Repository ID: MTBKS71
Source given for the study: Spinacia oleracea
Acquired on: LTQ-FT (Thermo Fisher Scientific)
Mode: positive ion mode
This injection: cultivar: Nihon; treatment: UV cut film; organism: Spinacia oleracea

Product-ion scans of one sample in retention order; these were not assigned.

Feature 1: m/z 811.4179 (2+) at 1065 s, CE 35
mz,intensity
736.531,100
679.992,65
737.405,21
1164.467,20
722.586,18
680.975,15
666.473,15
788.535,14
1165.493,13
665.782,13

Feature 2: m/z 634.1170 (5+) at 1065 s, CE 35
mz,intensity
746.631,100
718.070,70
597.667,38
596.813,18
621.406,16
713.939,15
742.285,15
594.013,12
603.577,12
610.514,10

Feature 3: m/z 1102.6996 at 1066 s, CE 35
mz,intensity
666.244,100
665.195,79
1084.515,42
648.250,32
1044.473,24
486.269,19
647.204,19
608.265,11
485.322,11
971.457,10

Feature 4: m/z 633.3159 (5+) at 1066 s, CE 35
mz,intensity
746.574,100
717.949,68
597.525,35
742.095,15
713.450,13
610.783,11
621.137,10
617.720,10
745.265,10
596.487,9

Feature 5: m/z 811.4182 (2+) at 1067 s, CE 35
mz,intensity
736.620,100
680.514,56
679.849,34
737.437,32
1165.434,27
666.127,24
788.269,22
722.694,17
1164.462,16
1222.500,15

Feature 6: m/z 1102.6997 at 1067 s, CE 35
mz,intensity
666.185,100
665.244,70
1084.571,49
1044.539,28
648.286,26
647.242,18
485.334,18
486.328,17
608.289,15
1043.875,13

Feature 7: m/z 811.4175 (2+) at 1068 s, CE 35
mz,intensity
736.571,100
680.020,63
666.024,24
1164.511,19
788.056,18
737.449,16
722.617,16
1165.527,16
680.876,14
1221.465,10

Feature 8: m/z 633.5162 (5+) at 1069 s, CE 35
mz,intensity
746.508,100
717.914,76
597.362,49
741.999,18
745.317,16
713.553,16
610.856,14
620.873,13
593.853,13
720.644,12

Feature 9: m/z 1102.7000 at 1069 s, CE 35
mz,intensity
666.285,100
665.196,71
1044.422,34
1084.562,29
648.286,23
647.290,20
485.359,19
486.356,16
892.329,13
608.256,9

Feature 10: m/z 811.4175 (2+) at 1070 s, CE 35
mz,intensity
736.572,100
680.497,42
679.771,35
666.067,21
1164.475,19
737.431,17
723.075,17
1165.497,13
1221.496,12
788.496,10

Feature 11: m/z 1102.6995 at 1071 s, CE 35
mz,intensity
666.313,100
665.235,75
1084.594,33
1044.354,28
648.283,26
486.249,19
647.248,18
485.335,17
893.232,13
608.283,11

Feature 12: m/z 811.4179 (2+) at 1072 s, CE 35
mz,intensity
736.559,100
680.080,63
737.407,21
1164.451,19
666.455,18
722.677,17
1165.475,15
788.135,15
680.976,14
665.766,11

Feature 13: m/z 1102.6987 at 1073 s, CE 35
mz,intensity
666.281,100
665.259,90
1044.502,31
1084.693,26
647.248,26
648.290,24
486.152,21
485.281,20
608.322,12
607.165,12

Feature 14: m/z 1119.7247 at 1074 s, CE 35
mz,intensity
576.192,100
1068.502,95
923.206,90

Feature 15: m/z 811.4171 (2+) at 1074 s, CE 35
mz,intensity
736.576,100
680.043,73
666.041,26
722.580,18
788.086,18
1164.439,18
737.464,17
1165.445,15
681.013,11
1221.464,10

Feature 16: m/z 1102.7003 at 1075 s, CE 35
mz,intensity
666.280,100
665.209,59
1084.603,31
648.334,30
1044.405,21
647.223,17
485.340,16
608.192,12
486.267,10
487.197,9

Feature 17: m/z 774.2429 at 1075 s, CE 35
mz,intensity
693.808,100
308.194,39
756.239,30
583.434,25
733.342,14
730.350,14
641.616,13
726.697,13
522.575,13
433.200,9

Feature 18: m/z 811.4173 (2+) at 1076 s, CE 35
mz,intensity
736.524,100
680.002,67
666.094,22
722.741,22
1164.504,22
737.430,19
1165.519,14
680.907,14
788.443,11
1065.379,10

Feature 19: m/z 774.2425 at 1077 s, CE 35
mz,intensity
694.109,100
308.062,57
656.635,55
756.132,37
721.227,22
643.453,22
627.377,17
636.663,16
281.900,14
542.003,12

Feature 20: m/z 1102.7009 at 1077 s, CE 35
mz,intensity
666.316,100
665.279,67
1084.471,46
1044.361,29
648.277,28
647.233,24
486.203,19
485.303,16
607.356,15
893.218,14

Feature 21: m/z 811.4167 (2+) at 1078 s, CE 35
mz,intensity
736.586,100
680.008,69
666.059,27
1164.471,17
722.615,17
788.020,16
737.467,16
1165.450,15
793.095,11
1221.445,10

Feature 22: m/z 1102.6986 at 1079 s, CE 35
mz,intensity
666.250,100
665.261,60
648.369,36
1044.363,30
1084.562,27
647.221,16
485.320,15
486.289,15
607.184,10
608.172,9

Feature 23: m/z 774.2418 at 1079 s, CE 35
mz,intensity
694.041,100
697.610,41
756.085,29
465.413,28
629.379,28
757.707,27
691.980,26
708.550,25
494.937,24
445.237,15

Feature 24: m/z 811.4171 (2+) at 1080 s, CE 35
mz,intensity
736.613,100
680.464,42
679.861,41
666.134,25
722.685,23
1165.472,20
788.166,18
1164.471,17
737.458,16
1221.392,12

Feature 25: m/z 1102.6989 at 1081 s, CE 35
mz,intensity
666.327,100
665.195,72
1044.336,40
1084.469,34
648.305,31
486.222,20
485.215,16
647.334,13
607.342,12
608.284,11

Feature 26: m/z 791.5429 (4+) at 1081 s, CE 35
mz,intensity
775.610,100
1000.411,40
951.227,30
963.777,28
770.738,23
1011.146,19
764.063,19
964.533,18
1005.585,14
993.252,14

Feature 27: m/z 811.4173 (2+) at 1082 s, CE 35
mz,intensity
736.947,100
680.062,91
736.237,58
666.497,28
1165.451,24
1164.420,24
722.620,24
680.912,19
788.140,19
665.758,16

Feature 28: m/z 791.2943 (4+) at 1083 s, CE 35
mz,intensity
775.368,100
1000.427,38
951.363,36
770.742,29
964.007,26
963.285,19
994.164,17
1007.078,15
768.650,15
772.674,14

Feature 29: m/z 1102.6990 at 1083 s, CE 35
mz,intensity
666.228,100
665.263,85
1084.554,46
648.320,38
1044.494,37
647.206,21
486.279,18
485.274,16
607.264,11
892.495,10

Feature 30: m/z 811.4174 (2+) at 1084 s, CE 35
mz,intensity
736.551,100
680.025,65
1164.466,21
737.424,15
722.625,14
666.550,14
665.780,14
1165.505,14
1221.494,10
787.752,9

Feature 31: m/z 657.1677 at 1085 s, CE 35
mz,intensity
333.072,100
494.949,36
318.176,3
494.326,3
635.334,1

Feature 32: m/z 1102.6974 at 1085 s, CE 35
mz,intensity
666.318,100
665.257,71
648.272,33
1084.443,29
485.245,21
647.163,19
1044.351,18
486.239,11
608.271,11
892.394,10

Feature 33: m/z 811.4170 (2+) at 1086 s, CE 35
mz,intensity
736.660,100
680.116,56
666.090,20
737.543,19
722.643,17
1165.494,16
680.971,13
788.160,12
1164.513,11
1066.399,8

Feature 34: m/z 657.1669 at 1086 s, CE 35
mz,intensity
333.044,100
494.983,37
318.072,3

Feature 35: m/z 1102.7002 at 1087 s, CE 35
mz,intensity
666.221,100
665.245,65
1044.313,36
1084.415,35
486.290,23
647.183,18
648.325,17
485.274,13
608.194,12
607.170,10

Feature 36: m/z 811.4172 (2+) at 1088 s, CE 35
mz,intensity
736.534,100
680.522,36
679.782,35
737.414,23
666.048,20
1164.504,19
1165.488,16
722.610,15
788.437,11
1221.530,10

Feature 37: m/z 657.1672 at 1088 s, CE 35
mz,intensity
333.111,100
495.155,29
494.490,11
318.119,3
640.234,2

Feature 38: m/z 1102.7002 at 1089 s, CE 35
mz,intensity
666.279,100
665.254,76
1084.461,56
648.270,32
1044.434,28
647.211,24
486.243,21
608.416,15
485.256,14
893.283,12

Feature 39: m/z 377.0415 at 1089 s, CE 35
mz,intensity
308.928,100
307.920,37

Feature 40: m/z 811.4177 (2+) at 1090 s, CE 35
mz,intensity
736.597,100
680.090,64
666.123,19
737.463,17
1165.458,17
1164.452,17
722.688,16
788.171,14
681.001,12
1221.482,9

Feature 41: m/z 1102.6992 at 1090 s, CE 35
mz,intensity
666.341,100
665.276,61
1084.421,36
1044.422,25
648.277,19
486.220,16
485.427,16
647.273,12
487.203,10
892.269,10

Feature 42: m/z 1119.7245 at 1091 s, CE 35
mz,intensity
1041.519,100
1057.778,62
1056.740,42
979.274,40

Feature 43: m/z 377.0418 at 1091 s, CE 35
mz,intensity
309.018,100
307.987,72

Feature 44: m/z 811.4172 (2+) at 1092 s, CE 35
mz,intensity
736.598,100
680.071,64
737.454,29
1165.474,23
666.251,23
722.586,20
1164.467,19
680.934,18
788.155,13
1222.423,11

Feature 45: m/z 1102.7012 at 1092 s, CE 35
mz,intensity
666.233,100
665.201,87
1044.343,40
1084.545,38
486.231,24
647.300,21
485.254,19
648.420,19
607.290,11
339.060,10

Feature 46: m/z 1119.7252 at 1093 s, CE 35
mz,intensity
667.591,100
622.062,78
449.422,63
837.647,44
395.473,36

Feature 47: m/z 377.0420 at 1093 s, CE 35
mz,intensity
308.946,100
307.963,49

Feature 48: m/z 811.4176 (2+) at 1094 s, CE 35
mz,intensity
736.542,100
680.521,39
679.801,39
666.063,24
737.501,23
1164.450,22
1165.491,16
1221.480,12
723.032,12
788.539,10

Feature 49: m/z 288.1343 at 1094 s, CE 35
mz,intensity
112.108,100
177.030,94
270.085,50
138.178,41
145.104,2

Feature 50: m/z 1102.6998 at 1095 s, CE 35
mz,intensity
666.323,100
665.233,95
1084.559,43
1044.484,35
648.315,33
485.251,28
486.201,27
647.216,18
607.184,17
892.242,15

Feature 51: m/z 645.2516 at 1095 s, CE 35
mz,intensity
627.318,100
628.482,82
304.150,65
546.851,61
588.481,56
403.447,41
580.457,39
626.412,29
469.107,29
545.182,26

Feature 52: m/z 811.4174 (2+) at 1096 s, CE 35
mz,intensity
736.993,100
680.039,82
736.233,53
722.667,26
788.145,24
1164.420,23
1165.500,20
666.434,20
680.905,18
1221.469,13

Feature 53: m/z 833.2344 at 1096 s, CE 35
mz,intensity
347.104,100
509.049,39
670.964,20
332.102,10

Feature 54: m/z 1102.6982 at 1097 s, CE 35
mz,intensity
666.250,100
665.206,59
1044.526,29
1084.637,29
647.147,22
486.211,21
648.311,19
1083.894,10
607.183,9
339.148,8

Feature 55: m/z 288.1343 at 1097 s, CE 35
mz,intensity
177.109,100
270.104,57
145.151,2
246.142,1
228.213,1

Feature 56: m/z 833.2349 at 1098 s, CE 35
mz,intensity
347.056,100
509.046,36
670.961,16
332.181,9
331.261,3
670.271,2
317.150,1

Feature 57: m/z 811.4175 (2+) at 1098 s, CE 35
mz,intensity
736.969,100
736.283,90
679.771,71
680.451,67
666.085,49
1164.457,32
722.556,28
788.012,24
1165.501,21
1221.482,19

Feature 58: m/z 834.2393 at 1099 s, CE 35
mz,intensity
347.106,100
348.179,53
508.942,34
510.054,28
671.914,21
670.863,13
332.155,11
333.115,7
696.047,5
802.329,4

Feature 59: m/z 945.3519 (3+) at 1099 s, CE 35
mz,intensity
928.167,100
924.387,43
1327.438,40
922.131,36
930.383,34
908.511,29
885.338,26
919.091,26
915.297,24
925.012,24

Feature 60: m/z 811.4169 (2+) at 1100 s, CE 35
mz,intensity
736.970,100
680.016,94
736.242,65
666.064,37
1164.515,25
1165.468,23
723.003,23
680.959,18
788.575,17
1221.416,16

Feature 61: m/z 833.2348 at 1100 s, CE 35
mz,intensity
347.128,100
508.945,31
670.814,16
332.169,11
809.786,3
317.164,3
792.395,1

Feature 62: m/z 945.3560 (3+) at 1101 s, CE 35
mz,intensity
924.661,100
928.042,75
930.349,57
909.321,44
914.519,35
885.487,32
922.059,27
890.968,27
927.439,27
1327.622,25

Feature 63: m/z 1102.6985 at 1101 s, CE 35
mz,intensity
666.265,100
665.244,84
1084.514,43
1044.201,36
648.267,32
486.241,23
647.312,19
485.206,18
607.189,13
892.398,10

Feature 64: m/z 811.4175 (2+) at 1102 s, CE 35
mz,intensity
736.542,100
680.443,44
679.758,38
666.018,22
1164.463,20
737.458,18
788.153,17
722.601,14
1165.479,13
1065.423,9

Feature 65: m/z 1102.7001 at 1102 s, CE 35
mz,intensity
666.257,100
665.207,75
1084.604,38
648.285,29
1044.382,27
486.210,22
485.210,22
647.192,19
608.335,14
607.163,10

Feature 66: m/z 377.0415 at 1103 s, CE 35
mz,intensity
308.996,100
308.011,67
367.605,1

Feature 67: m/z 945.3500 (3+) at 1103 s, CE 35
mz,intensity
927.729,100
924.722,65
930.347,51
928.545,47
918.735,42
915.976,30
903.166,28
922.070,27
909.167,26
914.886,25

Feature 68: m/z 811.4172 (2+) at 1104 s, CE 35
mz,intensity
736.536,100
680.013,64
666.009,24
722.576,22
737.495,18
1164.442,16
1165.451,14
680.992,11
1065.331,10
1221.410,10

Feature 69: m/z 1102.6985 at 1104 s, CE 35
mz,intensity
666.213,100
665.220,75
1084.497,50
1044.429,29
647.386,20
486.260,18
648.247,17
485.430,14
608.355,12
607.324,9

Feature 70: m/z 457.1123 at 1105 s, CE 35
mz,intensity
439.086,100
359.179,4
414.118,2

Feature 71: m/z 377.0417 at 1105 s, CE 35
mz,intensity
308.983,100
307.969,61

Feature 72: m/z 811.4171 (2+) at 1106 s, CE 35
mz,intensity
736.552,100
680.040,65
666.148,27
1164.448,18
737.439,16
1165.459,13
788.102,13
723.065,13
680.892,10
1222.481,9

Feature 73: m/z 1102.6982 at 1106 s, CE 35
mz,intensity
666.320,100
665.230,92
1084.652,34
648.341,31
486.236,30
1044.411,29
485.275,25
647.239,17
608.231,16
1083.941,12

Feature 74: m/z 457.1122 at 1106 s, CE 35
mz,intensity
439.070,100
359.196,4
414.101,2

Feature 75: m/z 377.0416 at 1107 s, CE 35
mz,intensity
308.965,100
307.975,47
359.249,1

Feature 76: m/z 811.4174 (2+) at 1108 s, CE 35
mz,intensity
736.591,100
680.072,64
666.088,22
722.670,19
788.142,19
737.416,19
1164.432,18
1165.465,17
680.938,12
1221.465,10

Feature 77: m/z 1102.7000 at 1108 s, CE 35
mz,intensity
666.292,100
665.248,65
1084.544,34
1044.316,27
648.337,22
647.213,18
486.141,17
485.302,15
892.401,13
608.375,10

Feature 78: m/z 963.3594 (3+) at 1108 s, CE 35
mz,intensity
946.166,100
948.216,62
932.818,57
942.923,49
942.282,32
923.544,28
901.648,27
1354.701,23
940.399,22
937.179,22

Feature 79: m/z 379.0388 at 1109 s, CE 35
mz,intensity
309.968,100
310.939,44

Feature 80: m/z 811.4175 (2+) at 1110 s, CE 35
mz,intensity
680.037,100
736.973,96
736.277,83
666.066,35
1164.471,34
788.113,25
1165.458,21
680.968,18
723.014,18
1221.553,14

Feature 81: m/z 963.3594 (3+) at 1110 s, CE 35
mz,intensity
942.855,100
932.388,70
945.932,69
948.472,52
926.924,51
947.833,41
1354.433,41
903.587,36
946.551,36
897.543,31

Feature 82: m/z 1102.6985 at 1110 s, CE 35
mz,intensity
666.269,100
665.230,78
1084.532,34
1044.376,25
648.393,24
486.348,23
647.242,23
485.276,22
893.276,12
608.266,12

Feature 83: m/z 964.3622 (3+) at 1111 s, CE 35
mz,intensity
943.362,100
946.061,99
948.420,82
932.814,79
942.492,63
946.878,60
927.346,47
940.061,43
949.148,42
909.117,36

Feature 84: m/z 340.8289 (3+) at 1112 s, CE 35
mz,intensity
461.143,100
461.761,37
325.556,28
475.282,11
452.316,11
438.057,10
331.650,7
402.764,5
396.698,4
438.730,4

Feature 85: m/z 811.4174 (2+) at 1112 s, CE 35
mz,intensity
736.962,100
680.459,76
736.257,62
679.769,41
666.044,26
1164.450,25
1165.459,24
723.107,19
788.104,19
1221.444,15

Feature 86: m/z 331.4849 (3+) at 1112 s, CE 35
mz,intensity
461.343,100
316.321,29
447.340,26
475.287,21
315.613,15
322.262,13
424.244,12
306.356,11
396.899,11
438.375,11

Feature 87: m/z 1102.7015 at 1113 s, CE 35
mz,intensity
666.281,100
665.194,94
1084.683,30
648.190,26
647.297,25
486.158,22
1044.016,22
485.199,18
1083.979,16
892.278,13

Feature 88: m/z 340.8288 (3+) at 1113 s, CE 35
mz,intensity
461.396,100
325.681,16
438.315,9
331.597,8
475.134,7
452.150,7
402.692,4
447.385,4
315.941,3
452.806,3

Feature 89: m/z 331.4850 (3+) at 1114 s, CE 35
mz,intensity
461.184,100
316.297,45
461.844,36
475.318,28
315.656,28
447.143,26
322.233,23
396.831,20
424.165,15
306.279,12

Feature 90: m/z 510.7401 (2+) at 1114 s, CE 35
mz,intensity
438.385,100
452.329,61
461.382,37
487.970,17
424.218,7
429.928,6
424.903,5
496.970,4
447.180,3
501.885,1

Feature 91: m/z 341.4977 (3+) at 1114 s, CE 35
mz,intensity
461.409,100
325.659,23
462.381,14
452.412,11
475.375,7
331.702,7
438.444,6
447.226,3
402.857,2
396.722,2

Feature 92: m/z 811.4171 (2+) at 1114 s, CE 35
mz,intensity
680.042,100
736.970,95
736.310,86
665.983,39
1164.473,35
722.617,34
788.087,27
1165.542,27
680.961,23
1221.506,19

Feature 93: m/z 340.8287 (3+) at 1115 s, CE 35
mz,intensity
461.366,100
325.580,22
452.345,10
475.311,10
438.138,6
331.596,6
396.965,4
402.937,4
316.187,3
438.816,3

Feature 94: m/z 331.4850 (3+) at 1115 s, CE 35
mz,intensity
461.381,100
316.286,32
475.332,25
447.201,21
322.282,18
315.644,14
438.300,12
424.274,11
396.708,11
306.177,7

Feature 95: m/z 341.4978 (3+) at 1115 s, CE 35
mz,intensity
461.424,100
325.776,25
462.289,15
452.351,10
331.704,8
475.415,7
438.085,5
438.749,5
402.892,4
396.819,4

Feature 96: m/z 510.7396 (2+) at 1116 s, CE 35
mz,intensity
438.339,100
452.294,69
461.326,43
487.854,16
424.410,13
429.857,7
496.863,5
447.460,3
443.478,1

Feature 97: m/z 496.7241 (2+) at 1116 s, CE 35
mz,intensity
424.305,100
438.388,69
447.313,42
473.845,15
410.166,7
415.875,5
410.869,3
433.216,2
482.695,2
429.458,1

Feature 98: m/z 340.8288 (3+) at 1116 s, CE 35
mz,intensity
461.372,100
325.405,16
452.451,9
475.453,8
438.139,8
331.592,5
326.013,5
438.823,4
315.919,3
447.110,3

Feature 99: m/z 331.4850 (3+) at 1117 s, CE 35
mz,intensity
461.311,100
316.278,36
447.326,28
475.339,20
322.273,16
315.631,13
396.914,13
424.245,12
437.982,11
306.181,7

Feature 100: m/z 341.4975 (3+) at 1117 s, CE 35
mz,intensity
461.244,100
461.896,96
325.810,38
475.408,16
452.408,16
438.403,11
332.177,8
447.546,8
325.204,7
396.880,5
